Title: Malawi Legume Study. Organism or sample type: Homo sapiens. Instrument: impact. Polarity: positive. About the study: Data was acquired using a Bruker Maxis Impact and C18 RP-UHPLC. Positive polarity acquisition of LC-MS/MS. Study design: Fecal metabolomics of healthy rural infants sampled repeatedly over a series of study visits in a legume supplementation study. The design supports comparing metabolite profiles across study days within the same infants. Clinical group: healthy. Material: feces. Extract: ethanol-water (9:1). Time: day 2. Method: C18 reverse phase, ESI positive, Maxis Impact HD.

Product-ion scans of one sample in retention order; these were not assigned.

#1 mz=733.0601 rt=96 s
131.0045	38
149.0127	23
167.0286	15
296.9943	13
331.9668	14
376.7555	20
377.0168	51
384.1146	13
551.9778	15
586.9339	14
622.0324	100
623.0294	15
641.4958	19
644.0103	58

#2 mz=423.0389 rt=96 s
74.9760	28
131.0030	80
134.9959	29
149.0150	100
167.0209	50
250.1463	31
253.9972	28
317.9877	33
331.1486	38
331.9553	52
353.0589	29
377.0092	62
379.1435	31
397.0234	78

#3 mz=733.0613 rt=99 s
115.0350	13
131.0029	12
149.0122	20
167.0248	11
351.9591	10
377.0216	35
383.4568	10
397.0261	20
540.0130	10
612.3770	10
621.9791	11
622.0354	100
640.9995	10
644.0052	23

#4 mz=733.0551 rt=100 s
131.0016	20
149.0101	14
376.4597	14
377.0164	27
397.0252	20
422.5078	17
499.9934	12
510.4382	13
562.0107	12
602.0190	16
622.0315	100
623.0212	32
641.0099	20
644.0162	24

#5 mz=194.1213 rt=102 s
92.0532	8
131.0022	11
135.0462	35
139.0354	10
156.0471	10
157.0332	10
166.0517	10
167.0241	12
169.9626	8
170.0375	11
170.9772	10
180.1301	8
185.0282	12
194.1174	100

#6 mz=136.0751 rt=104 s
91.0576	7
105.0322	19
122.5427	7
124.5807	6
125.5354	9
132.5521	8
136.0741	100

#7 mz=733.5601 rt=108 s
149.0129	21
215.0926	13
377.0116	26
397.0422	12
466.9213	13
494.8499	19
518.0366	13
538.7236	13
558.0101	13
560.8784	13
622.0270	100
629.4742	17
642.0317	14
644.0033	32

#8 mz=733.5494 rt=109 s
130.9992	44
281.0167	19
377.0195	28
386.0263	31
397.0235	22
488.0121	20
522.0137	27
540.0078	20
554.9166	23
602.0200	37
621.9873	32
622.0311	100
644.0073	85
668.4119	20

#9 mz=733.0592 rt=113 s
168.0193	9
245.9433	16
376.4375	10
377.0207	20
477.9967	11
495.9930	16
562.0050	17
602.0542	10
610.1170	11
622.0313	100
623.0301	10
640.9958	26
641.5067	14
644.0095	57

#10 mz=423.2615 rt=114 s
86.9743	46
131.0878	36
149.0140	46
167.0206	92
222.9940	36
229.0773	42
310.1746	84
329.9529	34
331.2205	34
375.9767	34
376.4628	43
376.7747	70
377.0160	100
377.0757	36

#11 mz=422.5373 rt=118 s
130.9957	100
158.9983	45
167.0266	52
203.9155	60
213.1267	72
223.0560	49
274.1256	42
307.9564	43
318.9388	42
377.0203	48
381.4021	73
386.0282	66
397.0290	70
404.6736	54

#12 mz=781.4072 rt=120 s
169.0958	15
187.1072	36
199.1062	28
201.1204	11
229.1242	11
355.1989	33
367.1961	11
368.1918	12
429.9430	9
553.2903	15
574.6342	8
622.0131	9
701.9670	9
781.4102	100

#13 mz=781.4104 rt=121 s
169.0998	10
171.1088	7
182.1061	7
187.1089	35
197.1322	6
199.1117	26
201.1321	6
355.1988	25
367.1999	14
553.2951	12
554.2985	10
595.3120	12
622.0389	11
781.4057	100

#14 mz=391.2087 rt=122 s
126.0521	11
141.0998	14
145.0586	14
181.0940	16
187.1090	100
201.1231	23
212.0919	11
229.1171	22
279.0315	12
339.0051	12
355.1989	20
360.0087	17
367.1915	31
381.0347	13

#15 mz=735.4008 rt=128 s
131.0054	29
141.1008	28
149.0176	40
266.1527	53
371.1950	100
377.0128	73
397.0322	21
540.0059	24
559.9052	22
618.7312	21
622.0310	70
630.6927	22
643.9997	41
735.4028	78

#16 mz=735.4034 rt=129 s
141.1021	10
274.1448	13
294.1906	11
337.2191	10
371.1910	70
376.7390	8
377.0188	28
385.4708	9
393.9701	10
622.0264	43
623.0198	13
644.0061	41
664.3591	8
735.4064	100

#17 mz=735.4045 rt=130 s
115.0345	8
169.0986	9
195.1125	8
204.0880	8
266.1921	8
274.1410	23
337.2257	7
371.1912	47
372.2016	9
377.0061	7
622.0266	26
623.0391	9
644.0086	28
735.4059	100

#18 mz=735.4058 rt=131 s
131.0027	20
167.0255	9
266.1527	27
274.1407	26
347.1650	11
371.1918	70
372.1970	13
377.0154	11
602.0204	13
622.0351	47
641.5336	9
644.0108	33
664.3633	13
735.3979	100

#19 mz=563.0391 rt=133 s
195.9349	3
271.0314	13
272.0035	3
272.0343	2
293.0133	100
294.0183	13
295.0152	9
311.0198	4
326.9897	3
345.0035	8
352.9386	3
364.0107	3
368.9439	3
540.5056	3

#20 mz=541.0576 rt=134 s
108.0474	7
156.0134	50
271.0322	100
272.0355	17
273.0283	18
338.1296	4
344.9987	9
363.0114	6
402.7091	5
414.0925	5
419.1244	5
428.1846	4
448.9888	4
520.1775	4

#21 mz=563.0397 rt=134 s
253.9919	5
270.9962	3
271.0312	17
272.0353	4
292.9641	3
293.0150	100
294.0171	7
295.0100	11
311.0278	4
381.1322	3
438.9285	4
468.5249	3
475.5359	3
539.4778	3

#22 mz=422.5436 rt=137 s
143.0014	52
149.0231	55
209.0138	52
219.0213	73
238.9657	59
245.9313	64
247.9342	85
248.9860	56
256.9932	80
348.7350	52
351.0205	67
358.1449	80
377.0215	100
386.0256	55

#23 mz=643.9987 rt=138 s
134.9958	71
186.0777	93
243.9867	67
272.1021	100
332.9077	91
392.2069	73
450.7994	73
495.0378	80
500.0827	69
540.9840	78
554.6154	69
595.0108	64
601.9135	71
602.0325	76

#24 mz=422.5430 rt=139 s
136.0751	22
149.0120	53
167.0283	30
185.9482	20
213.1235	21
229.0753	20
291.9322	27
321.1150	20
331.2190	31
341.1445	22
376.8388	24
377.0180	100
386.0311	24
414.9674	21

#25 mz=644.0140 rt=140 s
228.9451	10
299.0392	8
308.9233	7
388.2212	9
411.7934	10
419.9711	8
455.2042	11
504.5265	8
576.8405	7
578.9493	9
585.1221	7
602.0157	15
622.0251	7
644.0071	100

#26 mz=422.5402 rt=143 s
101.0298	57
130.9961	65
149.0119	85
163.0433	60
167.0230	100
247.9313	83
265.9450	83
317.9680	60
327.9928	57
331.2155	77
359.2073	57
373.2253	82
377.0136	68
385.1637	73

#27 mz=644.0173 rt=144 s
122.9814	3
287.0562	5
292.9508	4
319.0474	5
396.3965	4
432.1212	3
434.9691	4
484.0028	4
563.2726	3
582.0337	3
601.9738	4
639.0688	3
640.9999	12
644.0103	100

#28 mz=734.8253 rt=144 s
131.0023	23
138.0544	24
149.0121	28
204.0916	20
320.8321	16
354.3011	14
366.1348	23
377.0188	100
391.0140	15
448.4137	17
470.4794	18
507.7788	16
622.0254	88
644.0040	41

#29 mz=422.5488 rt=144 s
131.0037	58
149.0137	65
151.0376	56
167.0223	100
184.9449	38
185.0433	40
243.9376	48
247.9336	43
306.1094	59
331.2097	41
349.2368	41
355.2207	58
377.0402	46
420.2243	41

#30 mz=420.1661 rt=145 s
127.0886	16
145.0691	14
149.0124	17
151.0403	27
163.0846	14
225.9942	14
287.0830	30
305.1018	100
306.1039	16
318.6770	14
327.0720	16
377.0056	37
397.0299	25
413.9742	14

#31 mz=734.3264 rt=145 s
167.0192	46
204.0872	43
274.1369	39
356.0032	34
366.1489	39
371.1942	61
377.0228	40
536.9496	32
595.1081	30
622.0339	100
623.0280	68
640.9846	32
642.5779	39
644.0221	91

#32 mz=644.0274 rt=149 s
126.0506	73
214.1128	76
225.0312	100
268.9472	69
299.1716	67
312.8709	62
416.2758	62
429.2270	80
503.9393	67
537.6561	73
592.2937	64
595.7072	64
596.6014	76
602.0349	73

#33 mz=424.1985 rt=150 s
131.0016	80
149.0089	61
164.9611	48
185.0302	47
253.9108	44
288.1293	78
309.7799	45
333.1200	44
351.1428	56
355.2222	45
360.0182	47
377.0065	100
407.6640	56
424.2046	83

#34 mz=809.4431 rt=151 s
141.1012	12
181.0974	10
199.1110	20
201.1253	11
215.1396	65
216.1423	20
229.1201	15
367.1915	17
383.2264	29
581.3417	22
582.3289	10
595.3169	14
622.0261	13
809.4399	100

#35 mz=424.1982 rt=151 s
131.0021	100
149.0134	71
167.0323	32
239.1413	34
245.1153	36
275.9982	40
316.0672	35
322.1039	33
376.7059	36
377.0129	93
380.0251	39
381.0290	40
397.0218	34
407.1055	34

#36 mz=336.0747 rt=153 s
123.0902	35
142.1209	33
144.0767	31
150.0668	34
187.0357	33
202.0161	31
216.0343	58
234.0377	85
235.9226	32
262.0311	60
278.9983	32
280.0523	47
290.0594	62
336.0740	100

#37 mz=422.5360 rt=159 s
131.0024	91
149.0070	34
150.8952	30
167.0245	100
187.0297	37
201.0086	30
223.0500	41
229.1540	38
254.9234	37
291.0302	32
313.2104	41
377.0159	89
385.4584	32
386.0271	46

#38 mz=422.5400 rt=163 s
98.9765	50
113.9943	43
131.0011	77
149.0154	100
151.0287	49
266.9278	45
273.9664	49
311.0923	57
331.2166	53
351.9642	72
367.1375	53
377.0173	80
397.0252	55
413.9694	54

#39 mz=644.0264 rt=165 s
118.9259	100
195.1174	75
197.1355	77
204.0821	63
205.1025	95
246.9180	73
262.0576	73
364.1481	65
415.1953	63
571.5223	68
573.0131	75
640.9998	68
641.2829	90
641.5012	97

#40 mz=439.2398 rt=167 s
147.0442	100
148.0480	18
204.1000	86
223.9460	13
275.1750	19
292.1998	27
292.9159	13
293.2073	25
294.2319	12
326.2589	12
370.1328	12
391.1588	13
413.4902	12
439.2429	40

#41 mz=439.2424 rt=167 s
119.0491	12
147.0443	100
148.0504	16
149.0146	17
184.9417	11
191.0271	12
196.0890	11
204.1017	71
218.1185	16
274.1936	20
275.1853	26
292.2013	57
308.9364	12
439.2383	40

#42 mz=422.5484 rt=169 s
122.0726	31
131.0010	100
143.0847	26
149.0134	66
226.1500	25
291.9388	48
297.1111	25
302.9283	25
304.0709	34
342.7284	30
349.0142	28
366.7867	25
376.0228	35
386.0262	48

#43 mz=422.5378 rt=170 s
149.0120	100
166.0821	50
226.1027	55
230.9259	58
245.9382	58
248.9280	55
295.0042	52
300.1308	62
309.9537	57
327.2826	60
330.0185	57
331.1945	67
332.2173	60
377.0346	90

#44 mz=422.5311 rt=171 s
131.0045	35
134.9979	23
149.0104	45
167.0206	100
219.0533	23
228.9583	24
266.9019	25
276.0882	29
349.0151	29
370.6523	31
376.7544	24
377.0214	34
378.0206	32
403.0468	24

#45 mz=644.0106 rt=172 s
314.1712	8
442.9147	11
461.0014	9
468.3653	10
498.9503	10
519.0186	11
532.1279	10
538.9730	11
542.3207	10
586.4612	8
596.4852	8
641.0374	8
641.5313	8
644.0122	100

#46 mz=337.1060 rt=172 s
131.0031	3
149.0143	3
158.0975	3
160.0556	3
176.1064	8
177.0582	3
180.0010	3
186.0375	4
250.9460	3
289.0861	3
315.0675	4
323.9866	3
335.2101	7
337.1063	100

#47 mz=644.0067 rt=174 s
262.9737	3
268.0927	3
273.9373	4
275.0231	4
316.1938	3
390.0240	3
497.4810	4
515.1259	4
549.1267	4
575.0467	3
585.2100	3
641.0056	13
641.4948	4
644.0132	100

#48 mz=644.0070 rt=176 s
157.1000	5
224.1117	6
300.9282	5
353.1165	5
410.1896	6
433.1329	7
434.9628	6
457.1186	6
470.6858	7
552.2565	8
568.3845	8
640.9900	6
641.8163	5
644.0104	100

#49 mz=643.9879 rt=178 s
235.9607	67
253.0219	91
313.2075	100
332.8301	77
333.1429	86
381.1053	72
396.9348	67
413.0960	79
428.1971	74
510.9610	74
530.0023	84
567.2834	72
637.2844	67
640.9971	81

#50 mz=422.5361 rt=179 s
133.0049	33
148.9932	35
149.0144	100
237.0294	52
250.9230	41
274.9339	37
289.1090	53
292.9245	43
301.1553	47
349.1971	35
353.2302	35
360.9901	35
377.0179	77
377.0512	36

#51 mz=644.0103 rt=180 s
248.8917	7
259.0729	8
286.0009	7
362.2198	13
379.4277	6
427.4605	6
451.0332	8
508.8737	6
524.4419	7
546.9243	6
598.7269	7
602.0187	7
640.9996	10
644.0120	100

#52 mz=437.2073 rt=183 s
237.0169	7
268.1132	7
268.9330	9
279.1749	8
279.9104	8
283.0307	7
290.1094	11
291.0997	9
337.1919	7
339.9358	8
357.7162	8
368.0940	11
378.9168	7
437.2093	100

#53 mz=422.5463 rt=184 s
131.0035	50
136.0092	24
149.0159	88
167.0220	45
180.1112	34
227.9338	23
271.1153	24
275.0397	26
289.1049	40
303.1689	40
329.0024	24
351.0333	35
377.0179	100
385.9939	44

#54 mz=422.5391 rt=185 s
86.9762	34
131.0059	40
183.1086	43
201.0183	45
214.1185	31
287.9466	37
290.9316	32
303.1695	62
355.3269	33
358.9579	32
377.0190	100
379.7679	33
397.0374	35
402.2157	32

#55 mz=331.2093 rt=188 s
116.0551	6
123.0782	6
136.8410	7
149.0579	18
168.0185	8
173.0099	7
184.0302	8
255.1210	7
261.0247	6
271.2001	8
285.1837	7
326.8256	8
329.1974	24
331.2108	100

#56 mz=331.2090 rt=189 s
105.0360	11
107.0749	6
120.0820	8
149.0603	15
166.8788	6
202.0197	6
204.1162	6
254.9575	6
283.9690	7
288.0125	6
311.1421	7
329.1887	16
329.2185	7
331.2067	100

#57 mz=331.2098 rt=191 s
109.1013	8
149.0618	14
150.0674	10
172.0008	8
179.0283	9
213.0896	8
227.0110	8
238.0418	7
250.0014	10
262.0261	8
305.9678	7
329.1704	9
329.1997	15
331.2112	100

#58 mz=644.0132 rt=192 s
197.0135	8
208.9408	10
294.1467	7
385.9100	8
394.9847	8
401.1032	8
463.5094	7
511.9326	7
527.1603	9
548.0673	8
561.0276	7
640.9984	22
641.5428	12
644.0134	100

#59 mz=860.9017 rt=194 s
86.0951	25
159.0916	21
344.1875	25
378.9835	20
423.1490	20
495.9359	19
588.6742	22
640.4790	21
702.9025	20
751.6466	28
786.9677	22
832.8034	20
842.8691	20
860.8904	100

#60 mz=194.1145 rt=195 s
135.0194	21
135.0445	100
140.9461	22
147.0317	33
149.0135	41
154.9341	24
164.9865	17
167.0202	44
168.1089	19
170.9697	31
175.0688	18
184.0286	21

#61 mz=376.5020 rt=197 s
101.0228	25
131.0024	100
149.0131	96
149.0583	44
150.0242	29
157.0864	28
261.0075	36
265.9390	30
283.0813	29
299.1102	34
312.9420	28
337.1223	27
357.1490	32
374.6592	26

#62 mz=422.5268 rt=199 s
131.0005	35
149.0126	38
167.0216	37
233.0789	20
256.2766	25
276.9979	22
281.0160	21
289.9721	25
321.8906	20
331.2172	20
340.6815	21
375.8101	20
377.0159	100
410.2346	21

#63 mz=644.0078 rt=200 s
188.9695	8
237.9974	9
269.0876	8
286.0379	8
307.1740	8
319.1112	9
328.8665	12
447.5219	8
490.0908	7
527.5444	8
540.0053	10
640.9959	24
641.6428	8
644.0086	100

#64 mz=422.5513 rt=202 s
131.0013	22
167.0237	17
201.9853	27
246.9115	23
271.9384	19
307.1805	20
317.0547	19
360.1419	17
374.0112	18
377.0154	100
379.0063	21
387.2416	19
395.4622	21
397.0352	24

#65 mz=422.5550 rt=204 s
131.0016	100
149.0116	55
167.0226	57
211.0332	71
243.9418	59
245.9404	49
262.8991	44
316.0318	46
329.1985	41
376.7828	49
376.9103	68
376.9901	68
377.0247	63
397.0350	53

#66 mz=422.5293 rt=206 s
131.0038	38
149.0146	41
180.9920	21
203.0356	29
228.1003	25
248.9224	28
285.9414	22
287.9589	23
300.7662	30
329.9646	23
340.3871	23
369.4568	23
377.0207	100
399.0322	25

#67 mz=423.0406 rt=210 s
131.0017	70
149.0147	88
167.0227	100
210.9218	43
245.9377	43
331.2189	57
347.1316	49
348.0327	45
356.2522	47
376.7437	47
376.9590	47
377.0153	87
400.4782	46
403.1512	42

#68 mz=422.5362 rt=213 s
119.0189	45
149.0143	63
167.0240	100
223.0517	62
238.9697	45
245.9328	46
302.0319	47
302.1472	49
332.9215	46
376.9707	49
377.0005	84
377.9924	45
386.1770	43
393.9776	59

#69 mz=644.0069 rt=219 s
239.1081	6
396.3923	8
438.0502	5
454.0659	6
457.7209	5
481.0326	5
511.5447	5
520.0408	5
528.9623	6
554.2534	5
593.8220	6
625.1135	8
641.0056	11
644.0067	100

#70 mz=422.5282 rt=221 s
131.0022	93
148.8971	79
172.0843	74
180.9950	93
187.1509	86
268.9283	93
292.9065	71
344.2131	86
357.9241	79
377.0235	93
378.0233	76
386.0224	100
397.0339	100
411.6653	76

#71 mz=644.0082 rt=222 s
136.0602	5
147.1136	5
223.0149	5
369.2007	6
408.0845	5
419.0925	5
459.0714	6
500.3412	6
516.5090	6
563.9802	5
601.1127	5
640.9887	10
642.4142	6
644.0060	100

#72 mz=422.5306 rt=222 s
121.0618	32
131.0004	36
227.9301	30
245.9323	39
268.9322	30
320.1273	33
329.9532	30
348.7180	38
376.4482	38
377.0196	100
385.4465	51
386.0327	50
393.9739	37
402.7114	30

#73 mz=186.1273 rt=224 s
77.0026	8
93.0395	8
126.0585	8
126.0998	9
127.0975	18
134.0142	9
141.0251	11
145.1041	15
148.0714	10
153.0342	20
163.1148	100
167.0229	15
181.1309	25
186.1304	14

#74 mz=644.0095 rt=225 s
93.0716	4
174.9371	5
230.1081	5
324.9718	7
353.0197	5
485.7258	6
524.6543	5
539.3005	6
553.0547	5
582.2505	5
602.5700	5
641.0035	10
641.5236	9
644.0105	100

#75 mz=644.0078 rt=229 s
184.0639	8
224.1519	7
357.1187	8
389.9564	7
395.4191	8
418.9785	8
429.1427	7
448.4377	8
481.9547	7
535.9176	7
538.8893	12
539.0282	8
641.4937	7
644.0098	100

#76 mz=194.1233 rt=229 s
115.0572	8
116.0549	6
125.9688	7
131.0057	11
135.0454	35
146.9931	9
149.0069	10
151.0923	7
154.9643	11
162.0579	10
170.9806	8
177.0125	11
182.1161	10
194.1204	100

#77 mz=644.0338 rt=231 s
141.0157	100
252.9661	65
287.0617	65
288.9883	58
301.9462	62
318.9796	65
400.0520	53
403.2791	62
459.2230	55
481.2637	60
483.4374	53
487.9532	96
593.0208	55
641.9178	56

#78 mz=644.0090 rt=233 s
177.0561	5
199.1267	7
299.1103	5
413.4937	5
439.2460	6
468.1880	6
514.4530	5
549.8360	7
560.4452	5
566.9804	6
579.3167	5
622.0145	6
641.0095	12
644.0134	100

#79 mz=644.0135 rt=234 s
208.0790	7
259.0999	7
298.1702	8
391.9583	8
394.0728	11
399.2736	7
586.9665	7
594.9940	7
602.0293	8
602.5083	8
641.0057	16
641.7015	7
642.0333	7
644.0131	100

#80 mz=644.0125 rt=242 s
115.0369	5
221.1423	7
246.9825	5
416.2977	6
419.9028	5
468.7277	6
480.5613	5
498.5753	7
527.1819	5
550.1710	10
551.0441	5
552.0488	7
571.1702	5
644.0143	100

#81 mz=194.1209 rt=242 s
135.0431	41
135.1158	9
149.0102	24
153.0432	5
164.9802	6
175.0148	7
185.9837	7
194.1190	100

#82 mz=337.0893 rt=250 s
115.0064	46
177.0163	34
177.0575	37
192.1133	44
194.0782	34
218.9920	46
256.0032	38
262.9996	54
268.9379	46
282.0645	35
297.0820	35
319.0723	39
331.2179	41
335.1824	100

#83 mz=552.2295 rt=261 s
283.1247	14
395.2268	29
413.2437	57
414.2491	14
431.2482	25
432.2587	11
493.1946	48
504.0105	12
511.2017	36
512.1641	11
512.2060	12
529.2128	100
530.2190	29
531.2070	29

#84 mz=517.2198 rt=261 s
142.9376	100
144.9351	20
215.1684	8
221.1112	10
246.0277	8
283.1333	8
337.1809	10
358.0880	9
406.1185	8
444.0004	10
468.9263	12
499.1224	8
512.0046	11
513.3238	8

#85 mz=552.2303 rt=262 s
395.2308	31
413.2390	47
414.2487	13
431.2486	18
449.2682	7
493.1949	25
494.2019	11
511.2042	37
512.2036	12
519.3321	7
529.2126	100
530.2159	22
531.2129	13
550.6205	11

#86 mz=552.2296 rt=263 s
201.1610	8
269.1002	10
395.2287	15
396.2312	15
413.2364	68
414.2408	16
431.2446	16
449.2658	7
493.1785	15
511.1965	33
529.2176	100
530.2158	20
531.2119	8
550.6114	12

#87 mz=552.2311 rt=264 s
269.1047	9
395.2289	54
396.2291	9
413.2385	75
414.2412	42
415.2421	11
431.2500	28
493.1919	34
494.1919	22
511.2000	40
512.2042	16
529.2130	100
530.2236	52
531.2085	11

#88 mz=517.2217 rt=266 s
142.9382	100
154.9773	7
162.1137	8
197.9341	6
211.0169	8
261.1392	6
279.0304	8
298.1264	6
357.2782	14
397.2611	8
436.6786	8
474.1333	9
479.7191	7
517.2256	47

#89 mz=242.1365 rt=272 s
81.0695	8
172.1080	6
177.0854	10
182.0749	6
183.0837	6
199.1057	6
200.0998	8
201.0636	9
215.1201	12
217.0807	6
219.0653	9
224.1246	100
233.1316	61
242.1360	62

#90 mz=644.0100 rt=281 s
99.9835	9
130.9994	17
214.0893	9
288.0023	11
301.1389	11
315.1432	9
366.8665	11
398.0893	15
522.1589	12
544.2707	12
560.2762	10
580.9977	11
597.1991	9
644.0151	100

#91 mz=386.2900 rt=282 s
81.0632	7
99.0851	9
109.1018	15
144.1146	6
149.0176	8
163.1482	7
183.1040	6
215.1114	7
232.9865	6
254.8613	8
288.9374	7
313.1412	6
370.0369	6
386.2948	100
